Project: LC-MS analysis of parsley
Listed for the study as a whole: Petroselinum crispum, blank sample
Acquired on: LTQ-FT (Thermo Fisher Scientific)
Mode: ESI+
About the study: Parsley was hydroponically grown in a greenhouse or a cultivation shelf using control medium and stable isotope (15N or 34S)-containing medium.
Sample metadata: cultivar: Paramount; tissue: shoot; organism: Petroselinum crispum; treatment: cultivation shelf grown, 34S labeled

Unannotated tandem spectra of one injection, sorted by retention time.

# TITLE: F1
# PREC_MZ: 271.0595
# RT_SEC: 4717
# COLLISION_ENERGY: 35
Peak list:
    253.145 / 100
    153.010 / 66
    229.074 / 20
    243.130 / 19
    118.929 / 16
    229.994 / 15
    225.059 / 14
    235.266 / 12
    203.162 / 9
    215.099 / 9
    211.173 / 8
    145.130 / 8
    183.001 / 7
    217.215 / 6
    171.149 / 6
    193.110 / 6
    157.029 / 5
    177.121 / 5
    129.017 / 5
    97.082 / 5
    136.931 / 4
    121.064 / 4
    154.094 / 4
    155.130 / 4
    77.062 / 4
    240.049 / 3
    80.902 / 3
    146.116 / 3
    239.285 / 3
    95.050 / 3
    254.068 / 3
    159.143 / 3
    143.163 / 3
    197.198 / 3
    262.243 / 3
    136.040 / 2

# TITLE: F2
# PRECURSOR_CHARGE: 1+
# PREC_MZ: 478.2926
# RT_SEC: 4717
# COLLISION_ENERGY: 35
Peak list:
    338.293 / 100
    337.296 / 88
    461.278 / 8
    460.296 / 4

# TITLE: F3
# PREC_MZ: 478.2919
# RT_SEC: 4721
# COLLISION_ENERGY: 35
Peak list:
    337.313 / 100
    460.330 / 4

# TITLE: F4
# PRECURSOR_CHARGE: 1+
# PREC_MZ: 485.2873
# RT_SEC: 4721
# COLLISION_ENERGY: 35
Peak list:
    467.258 / 100
    457.526 / 25
    449.342 / 17
    475.557 / 15
    266.027 / 15
    355.341 / 14
    443.966 / 12
    455.427 / 12
    421.370 / 11
    371.281 / 10
    361.179 / 10
    431.137 / 10
    313.218 / 10
    202.213 / 10
    369.349 / 10
    281.108 / 9
    396.000 / 9
    388.169 / 9
    258.257 / 9
    441.805 / 7
    337.348 / 7
    260.982 / 7
    424.677 / 7
    425.419 / 6
    304.119 / 6
    325.208 / 6
    393.369 / 5
    453.334 / 5
    429.446 / 5
    224.215 / 5
    194.871 / 5
    320.084 / 4
    341.253 / 4
    395.287 / 4
    402.165 / 4
    241.204 / 4

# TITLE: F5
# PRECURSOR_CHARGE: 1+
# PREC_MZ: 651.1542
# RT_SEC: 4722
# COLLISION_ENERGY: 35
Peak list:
    271.155 / 100
    519.247 / 60
    565.163 / 6
    433.130 / 5
    475.315 / 4
    633.352 / 3
    403.165 / 2

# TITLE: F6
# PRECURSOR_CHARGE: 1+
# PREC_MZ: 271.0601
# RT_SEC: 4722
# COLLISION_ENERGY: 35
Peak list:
    253.178 / 100
    152.959 / 68
    229.105 / 19
    235.236 / 16
    224.947 / 16
    243.153 / 15
    230.077 / 13
    203.084 / 9
    157.043 / 9
    154.056 / 7
    186.980 / 7
    193.164 / 7
    214.823 / 7
    120.882 / 6
    111.121 / 5
    145.176 / 5
    129.015 / 4
    91.042 / 4
    174.973 / 4
    171.095 / 4
    225.993 / 4
    241.166 / 4
    118.932 / 4
    242.160 / 3
    210.779 / 3
    160.885 / 3
    227.101 / 3
    217.170 / 3
    172.944 / 3
    262.144 / 3
    197.143 / 2
    159.131 / 2
    177.152 / 2

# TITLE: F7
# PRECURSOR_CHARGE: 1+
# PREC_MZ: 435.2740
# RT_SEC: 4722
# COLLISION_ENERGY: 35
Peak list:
    271.113 / 100
    417.271 / 64
    253.144 / 45
    235.259 / 21
    217.242 / 11
    147.057 / 10
    399.281 / 5
    339.044 / 4
    165.027 / 4
    398.474 / 3
    389.290 / 3
    343.173 / 2

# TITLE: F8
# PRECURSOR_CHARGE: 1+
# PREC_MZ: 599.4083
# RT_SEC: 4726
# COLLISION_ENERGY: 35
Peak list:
    221.106 / 100
    507.401 / 65
    581.562 / 43
    391.318 / 38
    427.384 / 17
    203.086 / 16
    247.173 / 13
    299.213 / 12
    365.121 / 11
    419.368 / 11
    373.352 / 11
    580.818 / 9
    441.087 / 8
    209.141 / 8
    563.521 / 8
    287.203 / 8
    453.440 / 7
    543.388 / 5
    525.364 / 5
    505.495 / 5
    207.176 / 5
    265.042 / 5
    401.369 / 5
    211.094 / 4
    301.179 / 4
    251.302 / 4
    345.396 / 4
    355.423 / 4
    327.391 / 4
    261.196 / 4
    425.390 / 3
    311.326 / 3
    181.058 / 3
    289.259 / 3
    371.320 / 3
    191.234 / 3

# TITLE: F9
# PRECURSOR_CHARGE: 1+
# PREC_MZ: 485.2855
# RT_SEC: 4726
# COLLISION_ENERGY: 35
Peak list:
    467.151 / 100
    476.761 / 38
    293.146 / 23
    253.209 / 23
    439.054 / 22
    449.514 / 21
    425.372 / 16
    475.710 / 15
    397.301 / 13
    433.113 / 13
    438.247 / 13
    295.045 / 12
    443.162 / 12
    461.523 / 12
    421.747 / 12
    310.987 / 12
    355.284 / 11
    289.237 / 11
    467.981 / 11
    195.040 / 11
    365.225 / 10
    379.818 / 10
    412.105 / 9
    348.257 / 8
    331.289 / 8
    291.159 / 8
    375.363 / 8
    369.340 / 8
    338.359 / 8
    424.362 / 8
    440.423 / 7
    313.354 / 7
    412.993 / 7
    426.410 / 7
    351.355 / 7
    198.894 / 7

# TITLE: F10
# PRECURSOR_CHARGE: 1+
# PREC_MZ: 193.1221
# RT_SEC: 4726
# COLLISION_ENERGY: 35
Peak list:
    147.005 / 100
    175.116 / 43
    137.079 / 20
    104.964 / 9
    165.059 / 5
    122.951 / 5
    149.064 / 5
    121.055 / 2
    91.018 / 2
    93.016 / 2

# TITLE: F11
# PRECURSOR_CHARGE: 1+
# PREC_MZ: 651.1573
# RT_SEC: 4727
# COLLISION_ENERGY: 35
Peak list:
    271.087 / 100
    519.201 / 56
    433.163 / 6
    633.333 / 4
    565.393 / 3
    475.366 / 3
    564.754 / 2

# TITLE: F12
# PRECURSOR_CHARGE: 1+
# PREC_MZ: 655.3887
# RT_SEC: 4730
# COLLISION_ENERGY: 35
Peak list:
    637.451 / 100
    636.606 / 71
    588.586 / 13
    610.859 / 13
    595.457 / 12
    646.240 / 12
    525.416 / 11
    578.737 / 11
    569.194 / 11
    599.996 / 8
    451.454 / 8
    508.045 / 8
    543.404 / 8
    593.207 / 7
    577.572 / 7
    548.522 / 7
    482.666 / 7
    602.551 / 7
    509.466 / 6
    601.637 / 6
    575.145 / 6
    339.265 / 6
    645.369 / 6
    345.075 / 6
    491.495 / 5
    357.194 / 5
    623.441 / 5
    402.426 / 5
    404.963 / 5
    441.336 / 5
    626.460 / 5
    521.348 / 5
    465.422 / 5
    638.315 / 4
    198.058 / 4
    435.441 / 4

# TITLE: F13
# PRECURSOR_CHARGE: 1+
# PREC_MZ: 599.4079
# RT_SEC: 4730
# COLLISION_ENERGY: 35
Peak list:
    221.119 / 100
    507.368 / 85
    581.515 / 55
    391.405 / 43
    427.323 / 17
    299.271 / 14
    203.141 / 11
    563.563 / 10
    211.163 / 10
    209.115 / 9
    525.522 / 8
    287.215 / 8
    281.233 / 8
    543.508 / 8
    365.371 / 7
    247.205 / 7
    441.461 / 7
    327.263 / 5
    580.415 / 5
    235.168 / 5
    373.257 / 5
    183.054 / 5
    263.314 / 5
    259.199 / 5
    413.466 / 5
    245.151 / 4
    265.291 / 4
    191.129 / 4
    519.408 / 4
    223.134 / 4
    237.035 / 4
    301.241 / 4
    207.250 / 4
    185.076 / 4
    169.022 / 3
    505.395 / 3

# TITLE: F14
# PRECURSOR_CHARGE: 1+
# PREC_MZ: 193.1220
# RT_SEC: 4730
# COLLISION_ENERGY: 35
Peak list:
    147.036 / 100
    175.092 / 44
    137.081 / 18
    104.964 / 9
    165.161 / 6
    122.967 / 5
    149.061 / 4
    90.988 / 2

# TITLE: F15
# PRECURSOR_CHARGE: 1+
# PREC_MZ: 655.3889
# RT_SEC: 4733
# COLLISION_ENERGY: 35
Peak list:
    636.703 / 100
    637.576 / 82
    611.335 / 31
    594.438 / 28
    584.626 / 23
    623.234 / 20
    563.567 / 15
    624.865 / 14
    508.559 / 13
    568.778 / 13
    595.520 / 13
    646.816 / 13
    591.674 / 12
    520.503 / 12
    321.377 / 12
    483.533 / 11
    351.329 / 11
    309.202 / 11
    565.566 / 10
    342.345 / 10
    574.925 / 10
    453.779 / 10
    370.294 / 9
    456.298 / 8
    293.323 / 8
    353.950 / 8
    391.349 / 8
    608.080 / 8
    479.352 / 8
    597.070 / 8
    363.276 / 7
    582.192 / 7
    581.563 / 7
    385.218 / 7
    567.446 / 7
    403.300 / 7

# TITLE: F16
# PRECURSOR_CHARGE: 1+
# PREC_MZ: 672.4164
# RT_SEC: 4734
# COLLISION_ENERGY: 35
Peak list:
    653.465 / 100
    654.544 / 76
    640.367 / 51
    655.258 / 31
    610.948 / 30
    566.879 / 23
    541.741 / 21
    559.343 / 21
    583.439 / 19
    587.268 / 16
    628.369 / 16
    482.421 / 16
    270.871 / 15
    384.276 / 14
    595.193 / 13
    454.860 / 13
    590.791 / 13
    515.325 / 12
    320.188 / 12
    429.338 / 12
    548.814 / 11
    375.245 / 11
    512.538 / 11
    629.361 / 11
    403.385 / 10
    569.704 / 10
    528.167 / 10
    398.260 / 10
    606.334 / 10
    592.182 / 9
    518.131 / 9
    464.715 / 9
    340.207 / 9
    616.191 / 9
    452.953 / 8
    593.621 / 8

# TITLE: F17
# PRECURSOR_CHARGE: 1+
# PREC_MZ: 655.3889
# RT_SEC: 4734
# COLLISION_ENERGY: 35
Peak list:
    637.567 / 100
    638.434 / 79
    325.374 / 24
    560.519 / 23
    597.202 / 21
    396.388 / 21
    612.207 / 17
    514.575 / 17
    400.360 / 15
    443.982 / 15
    519.966 / 15
    493.821 / 14
    611.417 / 13
    508.387 / 13
    393.174 / 13
    483.569 / 12
    598.389 / 12
    504.866 / 12
    456.163 / 12
    599.268 / 11
    639.343 / 11
    413.203 / 11
    623.711 / 11
    405.924 / 10
    495.301 / 10
    566.614 / 10
    527.400 / 10
    351.396 / 9
    609.375 / 9
    584.754 / 9
    343.224 / 9
    579.385 / 9
    504.094 / 9
    544.710 / 8
    595.637 / 8
    523.578 / 8

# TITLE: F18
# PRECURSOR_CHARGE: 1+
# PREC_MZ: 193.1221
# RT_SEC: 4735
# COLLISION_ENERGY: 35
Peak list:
    147.020 / 100
    175.060 / 44
    137.067 / 17
    104.969 / 10
    123.063 / 5
    165.051 / 5
    149.068 / 4
    91.005 / 3
    121.082 / 2

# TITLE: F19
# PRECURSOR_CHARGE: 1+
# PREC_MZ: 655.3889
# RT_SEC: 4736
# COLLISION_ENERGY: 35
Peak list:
    637.431 / 100
    636.530 / 93
    619.495 / 41
    574.298 / 17
    551.265 / 17
    347.188 / 16
    597.624 / 15
    645.391 / 15
    413.436 / 15
    372.851 / 15
    525.368 / 15
    640.481 / 14
    605.194 / 14
    610.490 / 12
    437.342 / 12
    611.533 / 12
    475.391 / 11
    609.411 / 11
    393.655 / 11
    608.431 / 11
    622.123 / 11
    623.312 / 11
    238.113 / 9
    442.738 / 9
    422.303 / 9
    598.902 / 8
    321.252 / 8
    467.897 / 8
    395.313 / 8
    612.923 / 7
    481.133 / 7
    453.395 / 7
    495.417 / 7
    235.279 / 7
    377.185 / 6
    455.032 / 6

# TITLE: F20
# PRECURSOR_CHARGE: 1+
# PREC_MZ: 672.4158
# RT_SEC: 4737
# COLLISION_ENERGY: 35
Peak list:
    654.669 / 100
    628.047 / 94
    599.951 / 79
    653.618 / 76
    574.956 / 63
    625.695 / 56
    651.142 / 51
    655.457 / 50
    517.624 / 47
    651.840 / 45
    476.560 / 44
    612.457 / 42
    607.119 / 41
    320.919 / 38
    556.187 / 37
    455.198 / 37
    454.344 / 35
    563.248 / 34
    591.653 / 31
    526.706 / 30
    341.310 / 29
    363.382 / 26
    584.771 / 26
    557.533 / 25
    598.180 / 25
    323.381 / 23
    254.928 / 23
    512.468 / 23
    572.357 / 22
    595.591 / 21
    459.319 / 20
    421.663 / 20
    313.324 / 18
    279.326 / 18
    635.447 / 17
    580.055 / 16

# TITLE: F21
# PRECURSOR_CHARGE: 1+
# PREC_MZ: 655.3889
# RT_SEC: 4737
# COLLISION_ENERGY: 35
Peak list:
    637.748 / 100
    638.508 / 42
    599.209 / 21
    585.629 / 21
    639.157 / 20
    620.538 / 18
    490.842 / 16
    646.812 / 15
    459.450 / 15
    369.380 / 13
    614.676 / 12
    448.538 / 11
    394.996 / 10
    558.309 / 9
    388.799 / 9
    223.230 / 8
    584.400 / 8
    390.251 / 8
    310.234 / 8
    289.299 / 8
    335.276 / 8
    648.091 / 8
    473.347 / 7
    375.335 / 7
    570.162 / 6
    524.506 / 6
    567.620 / 6
    516.675 / 6
    611.428 / 6
    344.158 / 6
    628.500 / 6
    555.787 / 6
    227.129 / 6
    596.652 / 6
    354.650 / 5
    303.364 / 5

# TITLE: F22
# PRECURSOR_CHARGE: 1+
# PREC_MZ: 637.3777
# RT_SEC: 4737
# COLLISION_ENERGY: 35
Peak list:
    313.297 / 100
    457.260 / 63
    475.355 / 13
    439.347 / 13
    619.399 / 4
    409.304 / 3
    385.228 / 3
    397.150 / 2
    182.984 / 2
    331.107 / 2
    421.250 / 2
    341.296 / 2
    618.681 / 2

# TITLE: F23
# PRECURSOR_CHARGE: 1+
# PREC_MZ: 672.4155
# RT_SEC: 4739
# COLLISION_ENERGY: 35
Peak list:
    654.676 / 100
    653.557 / 85
    628.478 / 47
    364.348 / 42
    264.776 / 42
    395.356 / 41
    585.556 / 36
    419.894 / 34
    542.570 / 33
    594.438 / 30
    381.038 / 28
    392.351 / 26
    410.318 / 24
    335.391 / 24
    568.711 / 23
    431.082 / 23
    559.751 / 21
    460.401 / 20
    415.122 / 17
    622.121 / 17
    293.158 / 16
    213.152 / 16
    606.391 / 15
    444.304 / 15
    508.566 / 13
    636.818 / 13
    341.158 / 13
    473.412 / 12
    535.336 / 11
    366.000 / 11
    625.947 / 9
    448.764 / 9
    389.394 / 8
    554.275 / 8
    417.216 / 7
    411.356 / 7

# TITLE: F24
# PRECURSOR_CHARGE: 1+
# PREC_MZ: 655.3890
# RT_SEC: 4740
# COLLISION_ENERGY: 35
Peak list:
    637.769 / 100
    638.720 / 84
    612.373 / 42
    623.827 / 32
    542.730 / 25
    610.434 / 24
    299.335 / 24
    598.358 / 23
    515.399 / 20
    526.658 / 20
    620.125 / 18
    493.316 / 18
    468.294 / 18
    574.836 / 16
    466.460 / 14
    411.472 / 14
    628.057 / 12
    625.199 / 12
    569.280 / 12
    350.984 / 12
    551.918 / 11
    359.435 / 11
    501.588 / 11
    580.247 / 10
    309.224 / 10
    532.573 / 10
    647.662 / 10
    516.104 / 10
    554.344 / 9
    492.574 / 9
    407.263 / 9
    581.606 / 9
    509.662 / 8
    441.320 / 8
    503.156 / 8
    582.469 / 8

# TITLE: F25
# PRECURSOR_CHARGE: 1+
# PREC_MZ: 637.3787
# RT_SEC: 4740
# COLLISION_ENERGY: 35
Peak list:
    313.290 / 100
    457.428 / 61
    439.216 / 15
    475.381 / 13
    619.476 / 4
    385.382 / 3
    409.302 / 3
    474.725 / 2
    201.076 / 2
    421.445 / 2
    341.299 / 2
    331.256 / 2

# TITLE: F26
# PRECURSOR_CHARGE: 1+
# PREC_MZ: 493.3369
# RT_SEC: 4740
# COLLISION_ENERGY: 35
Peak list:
    475.249 / 100
    395.263 / 17
    447.263 / 16
    412.691 / 14
    463.528 / 13
    435.407 / 10
    477.370 / 9
    452.046 / 9
    329.384 / 7
    320.920 / 7
    483.949 / 7
    419.437 / 7
    433.361 / 7
    386.342 / 6
    432.689 / 6
    353.031 / 6
    476.060 / 5
    308.797 / 5
    379.384 / 5
    478.391 / 5
    408.894 / 5
    396.947 / 4
    465.342 / 4
    407.899 / 4
    279.335 / 4
    457.553 / 4
    221.169 / 4
    331.331 / 3
    161.154 / 3
    341.407 / 3
    307.193 / 3
    472.190 / 3
    458.688 / 3
    270.978 / 3
    349.927 / 3
    337.279 / 3

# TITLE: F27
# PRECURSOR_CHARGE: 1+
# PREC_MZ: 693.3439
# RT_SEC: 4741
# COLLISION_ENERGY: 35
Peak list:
    455.104 / 100
    674.460 / 61
    531.397 / 61
    321.104 / 44
    292.998 / 32
    513.375 / 31
    532.956 / 28
    477.924 / 26
    551.521 / 25
    612.608 / 24
    275.150 / 23
    593.366 / 22
    437.126 / 21
    529.268 / 21
    676.658 / 19
    602.247 / 19
    619.199 / 19
    507.401 / 18
    595.326 / 17
    351.290 / 16
    635.957 / 16
    613.768 / 16
    528.199 / 13
    466.494 / 12
    565.558 / 12
    474.755 / 11
    381.235 / 11
    605.234 / 11
    646.427 / 10
    347.288 / 10
    379.041 / 10
    657.292 / 10
    260.970 / 10
    549.355 / 10
    365.152 / 9
    213.145 / 9

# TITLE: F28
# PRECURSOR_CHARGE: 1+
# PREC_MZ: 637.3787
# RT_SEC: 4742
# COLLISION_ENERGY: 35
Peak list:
    313.314 / 100
    457.375 / 66
    439.146 / 15
    475.221 / 12
    619.382 / 3
    355.353 / 3
    385.257 / 3
    201.061 / 3
    409.345 / 3
    421.393 / 2
    239.154 / 2
    383.210 / 2

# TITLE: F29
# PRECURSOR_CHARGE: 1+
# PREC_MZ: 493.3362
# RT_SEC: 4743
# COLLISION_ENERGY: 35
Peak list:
    475.346 / 100
    433.450 / 39
    212.941 / 36
    338.221 / 31
    474.132 / 30
    429.438 / 19
    364.927 / 17
    476.378 / 17
    461.384 / 16
    355.977 / 16
    457.272 / 15
    375.383 / 15
    443.396 / 14
    401.390 / 14
    483.984 / 14
    257.087 / 13
    332.226 / 11
    435.433 / 11
    432.696 / 11
    447.434 / 10
    329.001 / 10
    308.334 / 10
    283.903 / 10
    337.383 / 10
    340.130 / 9
    316.937 / 9
    465.553 / 9
    449.357 / 8
    321.087 / 8
    419.458 / 8
    395.255 / 7
    230.788 / 7
    463.293 / 7
    397.223 / 6
    298.364 / 6
    478.028 / 6

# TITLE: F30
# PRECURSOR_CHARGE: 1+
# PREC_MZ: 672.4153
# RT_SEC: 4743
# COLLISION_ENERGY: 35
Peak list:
    655.288 / 100
    629.308 / 40
    627.269 / 37
    481.786 / 34
    600.232 / 33
    431.926 / 30
    592.650 / 25
    506.602 / 24
    656.571 / 22
    640.526 / 19
    573.468 / 17
    593.419 / 13
    641.579 / 12
    534.630 / 12
    541.489 / 12
    542.451 / 11
    465.303 / 10
    567.074 / 10
    526.810 / 10
    451.308 / 10
    409.386 / 9
    394.402 / 9
    483.361 / 9
    427.498 / 8
    655.959 / 8
    313.075 / 8
    489.410 / 8
    615.518 / 8
    250.264 / 7
    455.652 / 7
    494.297 / 7
    539.442 / 7
    568.927 / 7
    287.219 / 7
    405.285 / 6
    457.176 / 5

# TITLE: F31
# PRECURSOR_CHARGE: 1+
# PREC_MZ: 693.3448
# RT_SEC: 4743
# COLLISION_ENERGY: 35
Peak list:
    675.388 / 100
    455.294 / 85
    293.180 / 84
    674.387 / 62
    437.389 / 50
    321.090 / 49
    531.302 / 49
    595.661 / 24
    574.608 / 22
    271.216 / 20
    493.500 / 20
    517.016 / 19
    553.473 / 18
    608.437 / 17
    363.376 / 17
    474.387 / 17
    549.270 / 17
    355.324 / 17
    432.403 / 16
    453.167 / 15
    547.125 / 15
    483.085 / 15
    350.207 / 14
    256.090 / 14
    275.162 / 13
    677.484 / 13
    569.441 / 12
    211.095 / 12
    475.554 / 11
    485.578 / 10
    647.844 / 9
    400.260 / 9
    491.244 / 9
    617.939 / 9
    600.921 / 9
    528.213 / 9

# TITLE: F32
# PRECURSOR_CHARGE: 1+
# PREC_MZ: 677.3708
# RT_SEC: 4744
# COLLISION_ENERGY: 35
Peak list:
    515.411 / 100
    516.438 / 7
    365.170 / 5
    421.163 / 3
    347.190 / 3

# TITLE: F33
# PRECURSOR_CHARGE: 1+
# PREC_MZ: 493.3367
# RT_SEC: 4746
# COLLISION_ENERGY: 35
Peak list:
    475.363 / 100
    449.720 / 21
    447.249 / 12
    457.206 / 10
    300.962 / 9
    431.505 / 9
    461.383 / 8
    391.252 / 8
    425.249 / 8
    245.125 / 7
    331.116 / 7
    265.109 / 6
    313.347 / 6
    419.433 / 6
    474.347 / 6
    413.476 / 6
    379.148 / 6
    458.845 / 5
    348.885 / 5
    261.008 / 5
    477.889 / 5
    365.376 / 5
    273.064 / 4
    421.929 / 4
    165.103 / 4
    412.112 / 4
    417.361 / 4
    264.217 / 4
    433.156 / 4
    229.116 / 4
    215.798 / 4
    283.007 / 3
    415.060 / 3
    314.178 / 3
    342.979 / 3
    381.127 / 3

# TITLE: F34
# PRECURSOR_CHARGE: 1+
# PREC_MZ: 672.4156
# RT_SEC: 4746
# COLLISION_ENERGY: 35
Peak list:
    655.439 / 100
    591.908 / 26
    585.857 / 23
    646.409 / 22
    541.241 / 18
    654.420 / 16
    457.176 / 15
    482.694 / 13
    293.087 / 11
    567.294 / 11
    271.935 / 11
    552.497 / 11
    569.311 / 11
    586.597 / 11
    367.407 / 10
    648.364 / 9
    607.852 / 8
    439.006 / 8
    629.383 / 8
    535.504 / 8
    495.452 / 7
    296.187 / 7
    214.089 / 7
    618.222 / 7
    636.380 / 7
    663.992 / 7
    358.983 / 7
    509.525 / 7
    543.337 / 6
    328.253 / 6
    642.290 / 6
    630.015 / 6
    561.496 / 6
    411.469 / 6
    237.176 / 5
    497.070 / 5

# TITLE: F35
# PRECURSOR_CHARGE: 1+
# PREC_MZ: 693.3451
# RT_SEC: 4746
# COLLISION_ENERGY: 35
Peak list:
    455.217 / 100
    675.650 / 88
    321.120 / 72
    531.375 / 66
    551.506 / 56
    293.094 / 52
    565.341 / 47
    674.471 / 37
    657.315 / 36
    367.286 / 35
    561.711 / 31
    519.398 / 28
    350.710 / 25
    438.408 / 23
    411.021 / 21
    491.528 / 21
    521.614 / 20
    552.309 / 19
    574.340 / 19
    236.905 / 18
    274.721 / 18
    421.385 / 17
    595.503 / 17
    335.216 / 16
    289.122 / 16
    409.213 / 15
    600.969 / 15
    576.306 / 14
    648.802 / 13
    400.917 / 13
    499.326 / 12
    573.529 / 12
    277.268 / 12
    621.101 / 12
    633.683 / 11
    647.212 / 11

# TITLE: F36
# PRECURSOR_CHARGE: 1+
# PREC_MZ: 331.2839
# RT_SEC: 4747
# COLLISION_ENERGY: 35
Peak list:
    313.253 / 100

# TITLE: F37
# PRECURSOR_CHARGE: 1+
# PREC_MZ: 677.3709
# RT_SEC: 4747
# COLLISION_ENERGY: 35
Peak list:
    515.435 / 100
    516.435 / 6
    365.253 / 6
    347.163 / 3
    421.265 / 3

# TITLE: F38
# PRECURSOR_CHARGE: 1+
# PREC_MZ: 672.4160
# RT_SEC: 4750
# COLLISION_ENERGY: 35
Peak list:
    655.158 / 100
    641.366 / 37
    329.220 / 28
    623.941 / 22
    586.414 / 21
    637.748 / 20
    629.522 / 20
    529.753 / 20
    388.880 / 18
    500.687 / 18
    599.101 / 17
    525.448 / 17
    432.677 / 15
    317.367 / 15
    292.941 / 15
    591.569 / 15
    343.322 / 14
    481.304 / 14
    476.156 / 13
    611.404 / 13
    589.625 / 12
    457.314 / 12
    319.008 / 11
    656.436 / 11
    646.340 / 11
    539.389 / 11
    587.400 / 10
    652.383 / 10
    613.850 / 9
    342.371 / 9
    283.133 / 9
    429.380 / 9
    577.400 / 8
    335.227 / 8
    640.596 / 8
    396.284 / 8

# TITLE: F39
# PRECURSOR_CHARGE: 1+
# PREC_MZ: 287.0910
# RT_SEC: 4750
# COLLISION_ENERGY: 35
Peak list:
    202.998 / 100
    202.023 / 5
    201.034 / 4

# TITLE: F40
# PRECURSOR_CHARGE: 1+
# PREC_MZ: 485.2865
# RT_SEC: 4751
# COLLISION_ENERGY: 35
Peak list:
    467.359 / 100
    449.366 / 37
    347.413 / 37
    468.530 / 14
    351.354 / 13
    411.343 / 11
    219.182 / 9
    323.213 / 9
    439.464 / 9
    389.066 / 9
    397.695 / 9
    329.230 / 9
    293.276 / 9
    425.326 / 9
    243.261 / 8
    455.390 / 8
    406.367 / 8
    247.165 / 7
    389.727 / 7
    413.701 / 6
    307.237 / 6
    187.124 / 5
    290.807 / 5
    253.205 / 5
    395.170 / 5
    356.677 / 4
    269.288 / 4
    444.712 / 4
    313.197 / 4
    296.243 / 4
    355.152 / 4
    400.293 / 4
    427.190 / 4
    387.412 / 4
    211.012 / 3
    384.887 / 3
